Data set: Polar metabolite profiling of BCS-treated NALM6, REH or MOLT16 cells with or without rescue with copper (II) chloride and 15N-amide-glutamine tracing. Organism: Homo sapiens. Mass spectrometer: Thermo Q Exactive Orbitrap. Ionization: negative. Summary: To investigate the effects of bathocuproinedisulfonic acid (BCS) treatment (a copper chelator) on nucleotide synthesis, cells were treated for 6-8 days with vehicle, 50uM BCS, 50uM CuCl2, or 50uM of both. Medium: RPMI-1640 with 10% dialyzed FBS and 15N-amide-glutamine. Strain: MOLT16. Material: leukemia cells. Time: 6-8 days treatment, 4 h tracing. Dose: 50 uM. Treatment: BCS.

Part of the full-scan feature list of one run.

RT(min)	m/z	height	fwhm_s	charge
6.18	394.757	3.3e6	6	-
6.21	99.009	4.5e6	29	-
6.23	129.021	1.5e7	28	1
6.23	139.991	6.3e6	15	1
6.23	111.010	4.7e6	31	-
6.23	190.037	2.9e6	22	-
6.28	153.994	2.5e6	10	-
6.30	173.010	6.6e6	26	-
6.30	143.000	5.8e6	28	-
6.30	112.990	4.5e6	22	-
6.35	395.174	2.5e6	7	-
6.40	110.993	9.4e6	9	-
6.47	276.988	2.0e7	3	1
6.47	394.944	1.2e7	3	1
6.47	391.034	5.9e6	3	1
6.47	394.757	4.7e6	3	1
6.47	586.993	4.1e6	4	1
6.47	233.031	4.1e6	25	-
6.47	151.982	3.4e6	12	-
6.47	269.040	3.2e6	41	1
6.47	398.968	2.9e6	3	-
6.47	594.979	2.8e6	3	1
6.47	321.985	2.6e6	4	-
6.47	154.964	2.5e6	12	-
6.47	395.168	2.2e6	7	-
6.52	335.017	3.6e6	85	-
6.84	758.967	1.2e7	9	1
6.86	812.921	2.6e6	18	1
7.08	362.994	2.6e7	12	1
7.08	275.014	1.9e7	21	1
7.09	257.982	5.3e7	4	1
7.09	229.987	3.8e6	4	1
7.16	163.026	2.4e6	13	1
7.18	75.009	6.4e6	6	-
7.18	128.037	2.7e6	7	-
7.20	364.992	7.5e7	8	1
7.23	159.012	2.9e6	6	-
7.26	274.001	1.1e7	7	1
7.26	173.010	1.0e7	12	1
7.26	101.025	3.5e6	12	1
7.26	230.011	3.2e6	7	1
7.26	124.000	2.8e6	10	1
7.26	321.002	2.6e6	8	-
7.26	114.058	2.4e6	16	1
7.33	115.005	1.8e7	7	1
7.35	191.021	3.7e7	13	1
7.35	129.021	2.3e7	13	1
7.38	257.982	6.6e7	3	1
7.38	391.034	1.4e7	6	1
7.38	138.988	1.0e7	7	1
7.38	383.048	9.1e6	6	1
7.38	229.987	5.7e6	3	1
7.38	169.993	5.4e6	7	1
7.38	350.976	4.7e6	3	1
7.38	390.037	3.4e6	6	-
7.38	790.939	3.1e6	6	-
7.38	586.993	2.8e6	3	1
7.43	106.042	2.3e6	6	-
7.45	94.981	3.7e6	12	-
7.48	261.062	2.1e7	16	1
7.48	105.020	1.0e7	6	-
7.48	171.031	4.7e6	19	-
7.48	333.020	4.6e6	4	1
7.48	461.075	2.9e6	3	1
7.48	180.068	2.6e6	13	1
7.48	289.030	2.4e6	4	1
7.53	305.033	7.1e6	3	1
7.53	190.095	2.6e6	15	-
7.60	105.020	3.4e7	7	1
7.60	219.033	2.5e7	6	1
7.60	218.036	6.3e6	6	-
7.60	305.033	5.5e6	6	1
7.60	375.075	2.7e6	4	1
7.65	138.021	3.7e6	18	-
7.67	257.982	9.7e7	3	1
7.67	306.986	2.6e7	3	1
7.67	138.988	1.6e7	6	1
7.67	229.987	8.6e6	3	1
7.67	152.990	8.4e6	6	-
7.67	169.993	7.4e6	6	1
7.67	350.976	4.9e6	3	1
7.67	790.938	4.1e6	4	-
7.67	110.993	2.4e6	6	-
7.72	305.033	3.5e6	4	-
7.80	94.981	4.9e6	34	-
7.80	391.034	2.8e6	3	1
7.80	323.063	2.5e6	7	1
7.82	257.982	1.3e8	3	1
7.82	395.968	2.9e7	3	-
7.82	306.986	2.9e7	3	1
7.82	138.988	2.0e7	6	-
7.82	229.987	1.2e7	3	-
7.82	152.990	1.1e7	6	-
7.82	169.993	9.9e6	6	-
7.82	350.976	8.0e6	3	1
7.82	790.938	6.5e6	6	1
7.82	138.021	3.7e6	25	-
7.82	110.993	3.1e6	6	-
7.82	122.993	3.0e6	6	-
7.82	273.977	2.5e6	3	-
7.82	275.980	2.5e6	3	-
7.87	129.021	6.8e6	16	-
7.89	190.037	1.6e7	22	1
7.89	147.032	3.9e6	40	-
7.89	206.032	3.2e6	35	-
7.92	130.016	1.5e7	21	-
7.97	88.004	4.5e6	9	1
8.04	257.982	6.0e6	3	1
8.04	363.039	7.0e6	4	1
8.04	88.004	4.8e6	6	-
8.04	381.049	2.6e6	4	1
8.07	103.004	1.1e7	9	-
8.16	335.044	4.1e7	3	1
8.16	334.048	1.1e7	3	-
8.16	201.053	8.4e6	9	1
8.16	257.982	7.3e6	3	1
8.16	138.021	2.8e6	10	-
8.16	349.040	2.6e6	3	1
8.21	335.043	5.3e7	4	1
8.21	103.004	4.0e7	6	-
8.21	334.047	1.4e7	4	-
8.21	337.059	1.2e7	4	1
8.21	327.058	4.6e6	8	-
8.21	336.063	2.9e6	4	-
8.24	165.042	4.8e7	7	1
8.24	181.073	4.0e6	9	-
8.24	349.040	2.4e6	3	1
8.29	135.032	1.8e8	13	1
8.29	163.026	1.6e8	9	1
8.29	103.004	4.5e7	7	-
8.29	133.016	3.0e6	10	-
8.29	75.009	2.4e6	7	-
8.34	394.966	3.9e7	4	-
8.34	257.982	5.9e6	3	1
8.34	396.960	3.3e6	4	1
8.36	279.053	1.1e8	3	1
8.36	307.048	8.6e7	3	1
8.36	335.043	4.0e7	4	-
8.36	278.057	2.8e7	3	-
8.36	306.052	2.2e7	3	-
8.36	309.064	1.4e7	3	1
8.36	153.998	9.5e6	7	1
8.36	334.047	9.1e6	4	-
8.36	365.993	9.1e6	3	1
8.36	337.059	8.5e6	3	1
8.36	263.059	4.6e6	4	1
8.36	308.067	3.4e6	3	-
8.36	341.019	2.5e6	3	1
8.41	306.986	4.0e6	3	-
8.43	191.021	1.2e7	6	1
8.43	309.047	1.1e7	3	1
8.43	291.036	1.1e7	3	1
8.43	87.009	4.3e6	6	-
8.43	281.052	3.5e6	3	1
8.43	226.997	2.6e6	3	1
8.43	145.009	2.5e6	6	-
8.46	147.020	3.7e6	6	-
8.48	289.038	2.5e6	6	1
8.48	138.021	2.5e6	16	-
8.53	99.009	2.4e6	6	-
8.56	145.016	5.5e8	12	1
8.56	115.005	1.1e7	12	-
8.56	143.000	4.4e6	12	-
8.56	306.986	3.4e6	3	1
8.58	191.021	2.1e7	6	-
8.58	291.036	1.8e7	3	1
8.58	129.021	1.5e7	22	-
8.58	337.042	7.2e6	4	1
8.58	99.009	3.0e6	4	-
8.58	190.037	2.4e6	6	-
8.60	391.034	6.1e6	3	1
8.60	363.038	4.9e6	6	1
8.60	144.008	3.9e6	4	-
8.65	197.809	2.2e6	6	-
8.75	94.981	7.6e6	4	-
8.75	87.009	6.7e6	10	-
8.75	161.011	6.2e6	7	-
8.75	96.970	5.2e6	6	-
8.75	291.036	5.0e6	3	1
8.75	180.992	3.8e6	6	-
8.75	337.042	3.7e6	3	1
8.75	226.997	3.1e6	3	1
8.75	309.047	2.8e6	3	1
8.75	311.062	2.6e6	3	1
8.75	99.009	2.6e6	10	-
8.80	165.042	9.7e7	10	1
8.80	339.075	3.2e7	4	1
8.80	394.966	2.6e7	5	1
8.80	338.079	7.6e6	4	-
8.80	365.054	5.6e6	4	1
8.80	337.059	5.1e6	4	1
8.80	309.064	4.1e6	4	1
8.80	306.986	3.2e6	10	1
8.80	171.008	3.1e6	12	1
8.80	331.073	2.6e6	5	1
8.80	257.982	2.6e6	4	1
8.90	197.988	1.3e7	15	-
8.90	153.998	6.0e6	15	-
8.90	265.057	3.7e6	4	1
8.90	182.011	2.9e6	13	1
8.90	138.021	2.5e6	12	1
8.98	226.997	2.4e6	3	1
9.02	306.986	3.3e6	4	-
9.12	191.021	3.4e7	6	1
9.12	394.966	3.2e7	3	1
9.12	375.038	2.7e7	3	1
9.12	367.052	2.6e7	3	1
9.12	359.044	2.3e7	3	-
9.12	146.060	1.3e7	18	-
9.12	374.042	7.6e6	3	-
9.12	358.047	5.2e6	3	-
9.12	331.072	4.8e6	3	1
9.12	306.986	4.7e6	3	1
9.12	349.059	4.2e6	3	1
9.12	119.037	3.8e6	7	-
9.12	391.033	2.3e6	3	1
9.15	175.018	5.2e6	4	-
9.15	175.020	3.9e6	4	-
9.15	112.990	2.7e6	4	-
9.17	115.005	1.2e8	7	1
9.17	113.026	1.2e7	6	-
9.17	101.025	8.5e6	10	-
9.17	72.993	2.2e6	6	-
9.17	83.014	2.2e6	6	-
9.20	176.029	1.3e8	7	-
9.20	175.030	4.1e7	4	-
9.20	394.965	2.6e7	4	1
9.20	306.986	3.8e6	4	-
9.22	359.043	7.7e7	4	1
9.22	351.057	4.2e7	6	-
9.22	358.046	1.9e7	4	-
9.22	174.964	1.2e7	4	-
9.22	375.038	1.1e7	6	-
9.22	406.009	3.5e6	4	1
9.22	253.003	3.4e6	4	-
9.22	374.042	3.2e6	6	-
9.22	375.003	3.2e6	4	1
9.27	135.032	1.2e7	6	-
9.27	335.043	1.0e7	3	-
9.27	257.982	9.1e6	2	-
9.27	175.086	7.1e6	6	-
9.27	173.011	4.9e6	10	-
9.29	394.965	3.4e7	4	1
9.29	351.057	1.2e8	4	1
9.29	87.009	2.4e7	6	-
9.29	197.988	1.6e7	7	1
9.29	94.981	1.1e7	6	-
9.29	129.021	8.7e6	19	-
9.29	153.998	8.1e6	6	1
9.29	128.037	5.6e6	6	-
9.29	143.000	5.5e6	6	-
9.29	112.990	5.2e6	7	-
9.29	147.031	4.9e6	7	-
9.29	99.009	4.4e6	15	-
9.29	111.010	3.3e6	10	-
9.32	175.026	4.1e9	6	1
9.32	359.043	5.0e7	3	1
9.32	127.005	1.5e7	4	-
9.32	358.047	1.2e7	4	-
9.32	373.039	1.2e7	6	-
9.32	331.072	5.6e6	4	1
9.32	213.983	5.3e6	7	-
9.32	182.011	4.3e6	6	-
9.32	375.038	4.0e6	6	-
9.32	86.001	3.0e6	4	-
9.32	385.063	2.7e6	4	-
9.32	375.003	2.6e6	4	-
9.39	373.040	5.8e6	4	-
9.39	352.061	4.8e6	6	-
9.41	394.966	2.5e7	5	1
9.41	257.982	3.8e6	4	1
9.47	175.026	1.6e9	4	1
9.47	394.966	2.7e7	4	-
9.47	373.040	7.7e6	6	-
9.49	359.044	3.8e7	4	1
9.49	358.048	1.0e7	4	-
9.56	127.005	6.3e6	6	-
9.56	395.969	5.7e6	6	-
9.56	306.986	5.0e6	6	1
9.56	257.982	4.8e6	4	1
9.56	175.032	4.7e6	7	-
9.56	175.015	2.5e6	6	-
9.59	197.988	2.5e7	13	1
9.59	351.057	2.0e7	4	1
9.59	128.037	1.3e7	13	1
9.59	145.016	9.8e6	15	1
9.59	153.998	8.7e6	16	1
9.59	175.019	7.7e6	6	-
9.59	175.034	7.1e6	6	-
9.59	182.010	4.5e6	13	1
9.59	331.072	4.0e6	6	-
9.59	135.032	4.0e6	13	-
9.59	396.960	3.2e6	6	1
9.59	174.018	3.1e6	7	-
9.59	213.983	3.0e6	13	-
9.59	175.036	2.9e6	6	-
9.59	165.042	2.9e6	6	-
9.61	394.965	3.7e7	6	-
9.61	367.052	2.1e7	10	1
9.61	146.047	6.8e7	10	1
9.61	191.021	2.9e7	13	1
9.61	129.021	1.1e7	7	1
9.61	87.009	7.9e6	7	-
9.61	147.031	7.5e6	16	-
9.61	209.031	4.1e6	12	-
9.61	101.025	3.6e6	12	-
9.61	99.009	2.9e6	10	-
9.61	111.010	2.3e6	15	-
9.66	375.038	6.9e6	4	1
9.66	385.063	5.4e6	13	-
9.66	277.057	3.1e6	4	1
9.69	214.050	2.5e6	12	-
9.71	94.981	6.5e6	7	-
9.71	138.021	5.6e6	15	1
9.71	306.986	3.8e6	6	1
9.71	173.011	2.7e6	15	-
9.71	257.982	2.5e6	3	1
9.88	175.026	4.8e8	6	1
9.88	394.966	4.7e7	6	1
9.88	153.998	2.6e7	10	1
9.88	367.052	1.7e7	4	-
9.88	304.061	1.6e7	6	1
9.88	145.016	1.1e7	6	-
9.88	146.047	1.0e7	6	1
9.88	115.005	1.0e7	6	1
9.88	147.031	9.2e6	4	-
9.88	375.038	9.0e6	6	1
9.88	347.039	6.4e6	4	1
9.88	359.043	6.3e6	3	1
9.88	351.057	6.0e6	3	1
9.88	306.986	5.9e6	6	1
9.88	132.032	5.1e6	6	-
9.88	257.982	4.5e6	4	1
9.88	331.072	3.3e6	6	1
9.88	138.021	3.1e6	12	1
9.88	277.057	3.0e6	6	-
9.88	393.049	2.9e6	4	1
9.88	182.010	2.9e6	12	1
9.88	374.042	2.6e6	6	-
9.91	503.056	3.2e7	6	1
9.91	435.079	5.6e6	6	1
9.91	506.059	3.8e6	6	1
9.96	171.008	2.6e7	10	1
9.96	87.009	5.0e6	4	-
9.96	89.025	2.3e6	9	-
10.00	363.034	3.2e6	6	-
10.01	87.009	3.0e6	4	-
10.08	75.009	1.1e7	7	1
10.08	164.058	8.3e6	10	1
10.08	94.981	6.7e6	12	-
10.10	385.063	8.7e6	7	-
10.10	426.023	3.0e6	11	1
10.10	145.016	7.0e6	7	-
10.10	130.024	3.3e6	7	-
10.18	606.075	8.9e6	6	1
10.18	85.030	6.7e6	10	-
10.20	87.009	5.1e7	7	-
10.20	111.010	1.9e7	6	-
10.20	130.024	6.4e6	6	-
10.20	83.014	4.3e6	6	-
10.25	391.033	2.9e7	15	1
10.25	408.047	1.5e7	14	-
10.25	145.016	1.1e7	20	1
10.25	426.058	1.1e7	14	-
10.25	277.944	9.3e6	9	1
10.25	390.037	6.9e6	8	-
10.25	127.005	3.7e6	16	-
10.25	425.004	2.7e6	8	1
10.25	89.025	2.6e6	9	-
10.27	423.040	2.4e6	8	-
10.29	401.058	5.1e7	11	1
10.29	419.069	4.7e7	11	-
10.29	383.047	3.0e7	12	1
10.30	165.042	2.1e7	18	1
10.30	101.025	1.2e7	19	-
10.30	94.981	6.1e6	9	-
10.30	71.014	3.8e6	9	-
10.30	75.009	2.9e6	4	-
10.32	191.021	2.3e8	19	1
10.32	147.031	1.9e8	19	1
10.32	129.021	1.5e8	20	1
10.32	209.031	8.9e7	19	1
10.32	83.014	5.4e6	6	-
10.32	117.021	4.4e6	22	-
10.32	119.037	2.4e6	19	-
10.34	409.044	5.3e7	12	1
10.34	427.054	4.2e7	12	1
10.34	420.072	6.9e6	13	-
10.35	111.010	2.7e7	16	1
10.35	99.009	1.6e7	22	-
10.35	173.010	6.5e6	19	-
10.35	441.050	2.4e6	13	1
10.35	88.012	2.2e6	18	-
10.37	85.030	1.1e7	9	-
10.37	105.020	3.2e6	9	-
10.40	75.009	1.4e7	6	-
10.40	367.052	6.4e6	3	1
10.40	385.063	6.2e6	3	1
10.40	135.032	3.5e6	20	-
10.44	425.039	1.3e7	6	1
